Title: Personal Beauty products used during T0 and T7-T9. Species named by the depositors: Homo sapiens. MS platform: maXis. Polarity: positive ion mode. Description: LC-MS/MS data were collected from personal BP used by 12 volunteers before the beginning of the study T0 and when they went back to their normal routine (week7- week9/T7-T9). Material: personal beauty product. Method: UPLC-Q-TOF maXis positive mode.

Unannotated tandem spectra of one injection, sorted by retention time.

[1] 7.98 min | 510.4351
510.430:31 504.879:38 494.417:29 493.408:100 469.435:32 469.383:28 391.203:28 266.128:28 248.137:28 239.233:38 211.239:27 195.121:35 168.035:35 144.075:31

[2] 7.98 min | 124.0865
124.087:100 91.028:27

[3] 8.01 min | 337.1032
326.882:79 321.264:79 321.214:66 296.908:75 268.263:85 253.181:77 234.152:28 213.046:57 199.014:26 197.869:98 119.080:98 115.096:100

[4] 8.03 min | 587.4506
569.433:28 387.270:38 370.264:28 369.264:100 351.250:20 306.270:52 305.241:23 301.201:21 296.234:24 295.226:55 286.178:20 277.216:90 139.111:21 121.100:25

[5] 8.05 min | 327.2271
327.226:78 325.234:24 310.225:26 285.103:20 284.278:29 267.268:30 266.264:35 199.169:100 195.085:21 167.219:20 111.117:21 107.085:20 98.102:24 93.067:26

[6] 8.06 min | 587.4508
481.237:52 387.279:62 373.873:54 369.266:98 296.233:71 295.229:55 277.216:100 277.183:71 267.167:54 242.094:51 211.132:54 193.125:58 173.111:51 113.094:52

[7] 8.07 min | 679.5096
677.780:22 677.467:22 677.436:18 506.345:19 472.447:22 423.242:19 369.260:17 353.271:19 352.249:45 351.909:22 351.251:100 349.209:18 281.913:21 251.082:29

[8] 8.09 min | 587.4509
569.444:27 424.745:21 417.174:21 370.277:23 369.263:100 296.107:23 295.231:48 283.143:21 277.216:58 243.721:21 179.140:22 151.110:25 113.098:22 107.085:29

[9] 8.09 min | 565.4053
565.403:100 547.509:24 328.149:28 327.120:20 317.980:27 265.286:21 265.250:19 247.257:39 239.030:25 151.095:19 144.075:23 141.129:19 135.115:19 97.099:19

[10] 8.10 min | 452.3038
452.304:100 450.333:47 435.373:88 420.115:54 391.128:47 325.217:41 302.207:45 301.374:68 265.266:49 252.088:31 232.125:63 149.028:42 125.034:64 107.069:51

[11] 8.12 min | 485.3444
485.343:100 418.455:11 382.309:14 381.299:20 373.751:16 359.232:17 332.180:8 284.224:19

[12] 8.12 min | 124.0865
124.086:100 105.953:31

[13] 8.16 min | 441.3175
441.314:100 439.495:13 439.322:16 396.065:12 382.852:11 377.727:19 334.150:21 292.859:22 285.788:12 234.990:20 184.898:15 149.052:21 120.993:19

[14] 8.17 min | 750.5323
750.542:100 748.287:35 747.595:27 714.833:28 611.148:26 491.130:27 473.856:32 444.177:26 416.918:26 337.097:26 305.158:28 195.121:26 165.164:31 87.040:31

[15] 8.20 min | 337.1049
337.105:100 331.217:31 328.804:31 321.263:27 302.798:27 296.175:40 265.943:31 219.872:27 198.894:42 151.103:65 148.952:30 147.121:36 109.065:27 107.085:41

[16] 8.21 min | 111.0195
109.018:46 101.010:100 88.026:54

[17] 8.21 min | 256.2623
256.263:100 251.912:15 251.797:6 228.895:10 215.204:6 214.074:13 210.887:14 149.059:8 141.980:7 115.082:13 112.121:9 112.054:9 98.862:7 98.100:10

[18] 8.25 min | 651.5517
648.468:19 623.651:15 599.162:22 397.023:18 378.295:16 367.257:17 357.196:17 339.272:19 338.269:86 337.271:100 337.115:25 335.292:15 320.163:16 277.140:23

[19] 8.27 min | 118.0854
118.085:100 100.507:35

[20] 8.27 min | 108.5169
108.518:44 101.603:13 99.509:78 98.512:40 98.014:100 86.509:67

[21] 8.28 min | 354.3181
354.316:33 333.304:21 332.082:22 331.302:100 326.857:26 313.295:22 305.068:26 304.270:21 152.003:30 131.083:26 113.075:21 109.104:22 101.058:30 100.089:33

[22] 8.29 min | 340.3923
340.392:100 336.141:16 316.150:19 312.920:18 297.977:12 267.193:11 265.237:14 206.065:15 177.015:12 159.001:16 135.118:16 130.097:17 115.962:17 109.096:20

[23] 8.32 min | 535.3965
535.398:100 532.527:6 532.389:6 507.320:6 486.796:5 420.241:5 389.282:5 335.221:20 315.188:5 299.097:5 297.116:6 262.885:5 195.065:4 176.156:6

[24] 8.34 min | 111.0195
109.032:46 107.009:56 106.014:59 101.010:95 100.011:79 98.008:50 97.008:100 92.950:43

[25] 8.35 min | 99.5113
99.510:100 89.002:35 85.947:9

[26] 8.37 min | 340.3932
340.393:100 338.350:13 336.769:13 325.195:11 321.321:11 319.147:10 279.977:10 266.255:12 256.873:8 242.076:11 240.128:10 141.020:9 121.102:13 80.945:9

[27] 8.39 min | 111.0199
111.019:74 109.016:100 107.009:37 101.008:74 100.011:71 99.082:47 98.004:100 97.011:91 91.006:100

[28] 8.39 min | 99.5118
98.006:100

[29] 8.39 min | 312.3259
312.324:100 310.306:18 306.111:19 295.225:19 289.115:16 284.694:18 257.199:17 231.045:15 202.117:18 183.172:22 179.947:16 162.906:17 127.003:17 106.949:18

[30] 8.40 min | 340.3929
340.394:100 321.799:6 313.137:10 265.882:8 265.254:12 261.161:11 232.086:14 227.049:9 189.011:8 171.996:10 158.989:7 157.030:7 116.970:10 105.070:9
